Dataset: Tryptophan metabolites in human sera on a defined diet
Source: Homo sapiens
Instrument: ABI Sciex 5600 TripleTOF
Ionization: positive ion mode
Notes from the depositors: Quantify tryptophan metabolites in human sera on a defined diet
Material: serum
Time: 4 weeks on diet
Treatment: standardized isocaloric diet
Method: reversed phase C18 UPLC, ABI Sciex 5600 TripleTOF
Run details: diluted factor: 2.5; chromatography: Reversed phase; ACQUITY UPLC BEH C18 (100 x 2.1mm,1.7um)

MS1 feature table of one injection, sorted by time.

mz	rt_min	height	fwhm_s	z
361.209	18.75	7.6e1	14	-
258.128	18.75	7.5e1	32	-
235.160	18.75	7.3e1	16	-
370.357	18.78	1.6e2	34	-
280.267	18.78	9.3e1	32	-
429.292	18.78	9.1e1	37	-
334.200	18.78	7.4e1	14	-
102.099	18.78	5.2e1	32	-
384.373	18.82	2.0e2	46	-
297.280	18.82	1.9e2	7	-
359.343	18.82	1.6e2	21	-
369.230	18.82	1.3e2	37	-
490.417	18.82	1.2e2	16	-
465.504	18.82	1.1e2	30	-
215.150	18.82	9.7e1	71	-
213.170	18.82	6.1e1	51	-
302.179	18.82	5.9e1	18	-
429.368	18.86	1.7e2	25	-
423.356	18.86	9.0e1	16	-
367.417	18.86	8.3e1	23	-
262.184	18.86	7.5e1	9	-
398.388	18.86	5.9e1	16	-
221.137	18.86	5.1e1	23	-
197.102	18.86	4.9e1	28	-
357.847	18.90	4.0e2	34	-
305.192	18.90	3.7e2	44	-
430.430	18.90	2.5e2	30	-
349.223	18.90	2.2e2	28	-
406.299	18.90	1.9e2	39	-
436.396	18.90	1.7e2	44	-
384.368	18.90	1.7e2	28	-
311.184	18.90	1.4e2	16	-
279.126	18.90	1.4e2	34	-
463.397	18.90	1.4e2	28	-
320.237	18.90	1.3e2	21	-
371.143	18.90	1.2e2	30	-
301.178	18.90	1.2e2	64	-
277.247	18.90	1.2e2	11	-
255.226	18.90	1.1e2	55	-
368.225	18.90	1.1e2	39	-
437.401	18.90	8.7e1	32	-
193.139	18.90	8.2e1	28	-
214.203	18.90	7.5e1	32	-
351.220	18.90	6.2e1	11	-
422.817	18.94	2.0e2	21	-
420.805	18.94	8.6e1	14	-
421.807	18.94	8.1e1	30	-
331.249	18.94	7.8e1	18	-
181.104	18.94	5.2e1	55	-
227.224	18.94	5.1e1	41	-
300.179	18.98	1.8e2	71	-
281.168	18.98	1.5e2	14	-
199.191	18.98	1.4e2	18	-
405.330	18.98	1.3e2	30	-
261.159	18.98	1.3e2	39	-
406.303	18.98	1.1e2	30	-
187.078	18.98	1.1e2	23	-
350.299	18.98	7.9e1	23	-
229.165	18.98	7.1e1	32	-
179.124	18.98	5.2e1	60	-
402.817	19.01	1.7e2	23	-
315.213	19.01	1.4e2	23	-
406.799	19.01	9.9e1	34	-
420.369	19.01	8.9e1	14	-
355.152	19.01	8.6e1	21	-
366.351	19.01	8.5e1	21	-
488.416	19.01	7.6e1	16	-
253.207	19.01	7.0e1	41	-
81.527	19.01	6.3e1	21	-
140.000	19.01	5.8e1	37	-
57.056	19.01	5.3e1	28	-
193.104	19.01	4.3e1	41	-
228.221	19.05	9.0e2	12	1
226.205	19.05	7.9e2	12	1
410.813	19.05	7.5e2	18	2
319.232	19.05	5.1e2	21	-
423.823	19.05	4.8e2	23	2
262.282	19.05	4.0e2	9	-
250.205	19.05	3.9e2	48	-
429.425	19.05	3.6e2	41	-
377.810	19.05	3.4e2	18	-
378.311	19.05	3.0e2	12	2
209.177	19.05	2.9e2	14	-
409.805	19.05	2.9e2	18	2
476.372	19.05	2.8e2	7	1
397.803	19.05	2.8e2	21	2
422.812	19.05	2.8e2	9	-
350.336	19.05	2.6e2	30	2
445.380	19.05	2.6e2	16	-
303.252	19.05	2.3e2	16	-
299.329	19.05	2.2e2	28	-
403.830	19.05	2.1e2	16	2
362.313	19.05	2.1e2	21	-
221.200	19.05	2.0e2	12	-
293.212	19.05	1.9e2	7	-
220.136	19.05	1.8e2	30	-
372.307	19.05	1.8e2	25	-
385.329	19.05	1.7e2	21	-
450.355	19.05	1.6e2	21	-
372.794	19.05	1.6e2	14	-
193.179	19.05	1.6e2	16	-
304.253	19.05	1.3e2	11	-
273.198	19.05	1.2e2	28	-
415.828	19.05	1.2e2	23	-
445.420	19.05	1.2e2	28	-
387.302	19.05	1.0e2	18	-
275.195	19.05	1.0e2	46	-
198.205	19.05	1.0e2	9	-
235.195	19.05	9.9e1	76	-
413.822	19.05	9.8e1	18	-
314.285	19.05	9.5e1	23	-
405.314	19.05	9.0e1	18	-
257.204	19.05	7.4e1	25	-
283.211	19.05	7.2e1	16	-
209.141	19.05	7.1e1	21	-
97.109	19.05	6.7e1	25	-
243.238	19.05	5.8e1	32	-
351.326	19.09	6.7e2	12	2
250.207	19.09	3.7e2	25	-
379.291	19.09	2.7e2	23	2
191.163	19.09	2.0e2	9	-
208.191	19.09	1.9e2	9	-
339.205	19.09	1.9e2	14	-
367.343	19.09	1.7e2	14	-
211.192	19.09	1.6e2	14	-
341.238	19.09	1.6e2	16	-
144.011	19.09	1.5e2	44	-
431.438	19.09	1.3e2	21	-
313.322	19.09	1.2e2	25	-
171.118	19.09	9.0e1	106	-
395.379	19.09	8.5e1	11	-
447.401	19.09	8.1e1	28	-
125.104	19.09	7.0e1	32	-
455.386	19.09	6.6e1	12	-
361.211	19.09	6.2e1	14	-
255.262	19.09	6.0e1	21	-
157.099	19.09	5.8e1	69	-
97.961	19.17	9.2e1	21	-
355.155	19.17	8.1e1	25	-
193.143	19.17	7.6e1	37	-
126.972	19.24	2.3e2	39	-
61.011	19.24	1.8e2	39	-
140.082	19.24	1.3e2	23	-
165.107	19.28	9.1e1	14	-
137.976	19.28	7.5e1	32	-
268.135	19.32	7.7e1	62	-
113.043	19.32	4.0e1	30	-
98.069	19.32	3.6e1	25	-
188.074	19.40	6.7e1	18	-
221.141	19.40	5.1e1	18	-
81.076	19.40	4.1e1	28	-
121.113	19.40	4.1e1	30	-
62.986	19.40	4.1e1	18	-
106.013	19.40	3.5e1	28	-
217.128	19.44	3.8e2	87	-
173.096	19.44	3.1e2	18	-
313.178	19.44	1.8e2	32	-
367.344	19.44	1.8e2	9	-
103.964	19.44	1.5e2	41	-
327.119	19.44	1.4e2	9	-
182.981	19.44	1.3e2	30	-
200.095	19.44	1.2e2	14	-
182.005	19.44	1.1e2	23	-
95.961	19.44	8.5e1	21	-
105.078	19.44	8.5e1	16	-
187.079	19.44	8.4e1	18	-
122.030	19.44	8.0e1	32	-
88.020	19.44	7.7e1	18	-
237.890	19.44	6.4e1	23	-
137.108	19.44	6.0e1	14	-
183.982	19.44	4.2e1	14	-
108.970	19.47	9.9e1	37	-
245.106	19.47	3.7e1	23	-
74.939	19.47	3.3e1	18	-
155.122	19.47	3.2e1	18	-
132.016	19.51	6.8e2	18	-
122.975	19.51	3.8e2	16	-
118.949	19.51	2.0e2	18	-
75.050	19.55	4.1e1	18	-
158.018	19.63	4.8e2	32	-
197.935	19.63	6.5e1	30	-
83.003	19.63	5.5e1	23	-
149.971	19.63	4.1e1	18	-
219.920	19.67	1.1e2	16	-
246.963	19.67	8.1e1	14	-
131.963	19.67	6.7e1	32	-
139.977	19.67	6.1e1	14	-
90.911	19.67	5.9e1	14	-
123.975	19.67	5.7e1	18	-
81.943	19.70	8.7e1	39	-
283.860	19.70	5.3e1	18	-
96.669	19.70	4.4e1	23	-
218.889	19.78	7.7e1	23	-
285.858	19.78	4.0e1	18	-
104.017	19.82	5.3e2	37	-
258.916	19.82	3.4e2	9	-
181.951	19.82	3.2e2	16	-
162.013	19.82	2.3e2	11	-
105.964	19.82	1.7e2	14	-
99.052	19.82	1.3e2	23	-
221.175	19.82	1.0e2	12	-
210.958	19.82	9.8e1	18	-
116.080	19.82	7.3e1	14	-
